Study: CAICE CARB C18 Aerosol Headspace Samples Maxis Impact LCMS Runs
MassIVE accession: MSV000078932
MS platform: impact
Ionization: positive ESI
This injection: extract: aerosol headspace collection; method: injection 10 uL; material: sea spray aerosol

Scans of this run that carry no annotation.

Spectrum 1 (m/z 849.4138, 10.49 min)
- m/z: 186.9985; Int: 0.16
- m/z: 685.4409; Int: 1.00
- m/z: 686.4439; Int: 0.61
- m/z: 687.4459; Int: 0.15
- m/z: 688.4464; Int: 0.04

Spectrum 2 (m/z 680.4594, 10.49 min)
- m/z: 186.9969; Int: 0.31
- m/z: 268.9980; Int: 0.29
- m/z: 439.2101; Int: 0.31
- m/z: 495.2661; Int: 0.84
- m/z: 496.2701; Int: 0.30
- m/z: 551.3305; Int: 0.96
- m/z: 552.3366; Int: 0.64
- m/z: 607.3975; Int: 1.00
- m/z: 608.4009; Int: 0.59
- m/z: 663.4640; Int: 0.65

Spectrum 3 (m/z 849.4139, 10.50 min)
- m/z: 104.9928; Int: 0.05
- m/z: 186.9985; Int: 0.05
- m/z: 685.4425; Int: 1.00
- m/z: 686.4459; Int: 0.44
- m/z: 687.4539; Int: 0.12

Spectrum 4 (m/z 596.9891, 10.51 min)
- m/z: 55.9711; Int: 0.07
- m/z: 93.0617; Int: 0.07
- m/z: 104.9922; Int: 0.35
- m/z: 186.9974; Int: 0.78
- m/z: 213.8824; Int: 0.08
- m/z: 255.2349; Int: 0.07
- m/z: 266.9014; Int: 0.14
- m/z: 269.0022; Int: 1.00
- m/z: 348.8854; Int: 0.10
- m/z: 519.2693; Int: 0.09

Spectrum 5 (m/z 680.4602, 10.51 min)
- m/z: 186.9973; Int: 0.49
- m/z: 269.0011; Int: 1.00
- m/z: 433.0130; Int: 0.40
- m/z: 495.2734; Int: 0.71
- m/z: 496.2767; Int: 0.55
- m/z: 551.3323; Int: 0.76
- m/z: 552.3356; Int: 0.56
- m/z: 607.3978; Int: 0.98
- m/z: 608.3999; Int: 0.57
- m/z: 663.4535; Int: 0.66

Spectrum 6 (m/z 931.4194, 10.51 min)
- m/z: 104.9928; Int: 0.33
- m/z: 186.9978; Int: 1.00
- m/z: 187.9994; Int: 0.11
- m/z: 189.0059; Int: 0.19
- m/z: 250.0104; Int: 0.07
- m/z: 269.0027; Int: 0.74
- m/z: 270.0074; Int: 0.09
- m/z: 379.0821; Int: 0.08
- m/z: 659.8307; Int: 0.07
- m/z: 686.4589; Int: 0.08

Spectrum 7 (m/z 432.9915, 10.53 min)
- m/z: 104.9931; Int: 0.79
- m/z: 105.9924; Int: 0.06
- m/z: 184.8918; Int: 0.11
- m/z: 184.9834; Int: 0.07
- m/z: 186.9989; Int: 1.00
- m/z: 188.0032; Int: 0.09
- m/z: 189.0105; Int: 0.04
- m/z: 205.0111; Int: 0.04
- m/z: 269.0042; Int: 0.23
- m/z: 377.1814; Int: 0.04

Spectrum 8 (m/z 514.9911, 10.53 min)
- m/z: 104.9924; Int: 0.36
- m/z: 184.8911; Int: 0.07
- m/z: 185.8839; Int: 0.06
- m/z: 186.9990; Int: 1.00
- m/z: 188.0037; Int: 0.07
- m/z: 266.8984; Int: 0.04
- m/z: 267.9082; Int: 0.03
- m/z: 269.0041; Int: 0.57
- m/z: 270.0054; Int: 0.09
- m/z: 271.9908; Int: 0.03

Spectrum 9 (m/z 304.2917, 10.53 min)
- m/z: 90.9732; Int: 0.08
- m/z: 91.0565; Int: 0.15
- m/z: 140.9727; Int: 0.08
- m/z: 151.0859; Int: 0.09
- m/z: 160.1018; Int: 0.10
- m/z: 179.0079; Int: 0.10
- m/z: 199.1286; Int: 0.08
- m/z: 212.2421; Int: 1.00
- m/z: 213.2533; Int: 0.12
- m/z: 249.2889; Int: 0.08

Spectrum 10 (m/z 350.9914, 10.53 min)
- m/z: 73.0376; Int: 0.03
- m/z: 104.9935; Int: 1.00
- m/z: 184.8895; Int: 0.04
- m/z: 184.8939; Int: 0.08
- m/z: 186.9987; Int: 0.88
- m/z: 269.0020; Int: 0.16
- m/z: 291.2030; Int: 0.03

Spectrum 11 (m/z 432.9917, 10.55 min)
- m/z: 104.9933; Int: 0.69
- m/z: 184.8942; Int: 0.05
- m/z: 186.9991; Int: 1.00
- m/z: 188.0027; Int: 0.06
- m/z: 189.0002; Int: 0.04
- m/z: 269.0039; Int: 0.31

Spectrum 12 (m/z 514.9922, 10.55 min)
- m/z: 104.9936; Int: 0.37
- m/z: 184.8937; Int: 0.06
- m/z: 186.9995; Int: 1.00
- m/z: 188.0028; Int: 0.03
- m/z: 189.0003; Int: 0.04
- m/z: 266.8969; Int: 0.06
- m/z: 269.0043; Int: 0.68
- m/z: 270.0069; Int: 0.09
